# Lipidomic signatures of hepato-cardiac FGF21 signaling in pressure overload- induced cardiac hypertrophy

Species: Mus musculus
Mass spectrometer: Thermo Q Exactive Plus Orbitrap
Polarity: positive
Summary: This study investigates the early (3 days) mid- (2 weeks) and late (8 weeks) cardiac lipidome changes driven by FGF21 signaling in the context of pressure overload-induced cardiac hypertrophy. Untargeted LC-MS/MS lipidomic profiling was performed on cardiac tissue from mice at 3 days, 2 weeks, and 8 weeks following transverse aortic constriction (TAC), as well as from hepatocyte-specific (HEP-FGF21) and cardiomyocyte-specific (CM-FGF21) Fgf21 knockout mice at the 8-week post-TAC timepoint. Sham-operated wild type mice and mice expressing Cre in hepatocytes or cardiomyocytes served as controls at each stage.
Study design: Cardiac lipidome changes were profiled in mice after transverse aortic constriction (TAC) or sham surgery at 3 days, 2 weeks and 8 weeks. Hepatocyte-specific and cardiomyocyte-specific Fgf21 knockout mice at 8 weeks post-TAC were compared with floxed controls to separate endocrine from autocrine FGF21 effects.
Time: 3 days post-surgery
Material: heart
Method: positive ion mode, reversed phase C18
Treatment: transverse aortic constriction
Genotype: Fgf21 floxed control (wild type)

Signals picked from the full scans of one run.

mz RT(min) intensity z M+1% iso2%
832.5845 13.31 8.3e4 - - -
430.2797 13.31 7.9e4 - - -
520.3473 13.31 7.2e4 - - -
760.5857 13.35 1.6e6 1 44 -
802.6775 13.35 6.4e5 - - -
753.5637 13.35 3.7e5 - - -
371.3149 13.35 3.4e5 - - -
854.6624 13.35 2.5e5 - - -
158.1538 13.35 1.7e5 - - -
422.2746 13.35 1.0e5 - - -
290.1593 13.35 8.2e4 - - -
850.6672 13.38 1.3e6 1 58 20
775.6685 13.38 1.1e6 1 50 -
828.6463 13.38 9.4e5 1 43 11
514.5342 13.38 6.4e5 1 34 -
391.2834 13.38 5.0e5 - - -
824.6139 13.38 4.2e5 - - -
876.6824 13.38 4.1e5 - - -
778.5904 13.38 4.0e5 - - -
718.6102 13.38 3.9e5 1 34 -
802.5730 13.38 3.2e5 - - -
798.6368 13.38 2.4e5 - - -
794.6049 13.38 1.3e5 - - -
836.5427 13.38 1.1e5 - - -
677.6752 13.38 8.6e4 - - -
313.2730 13.42 3.6e5 - - -
542.5656 13.42 2.3e5 1 49 -
396.4558 13.42 1.4e5 - - -
845.7206 13.45 9.6e5 - - -
819.6928 13.45 7.4e5 1 47 -
825.6213 13.45 3.8e5 1 53 -
355.2833 13.45 1.3e5 - - -
631.6220 13.45 1.2e5 - - -
298.3461 13.45 6.8e4 - - -
732.5905 13.49 1.6e6 1 48 -
424.4870 13.49 8.0e5 - - -
339.2887 13.49 5.5e5 - - -
604.6025 13.49 4.9e5 1 46 -
848.6846 13.49 4.9e5 - - -
338.3409 13.49 4.0e5 1 22 -
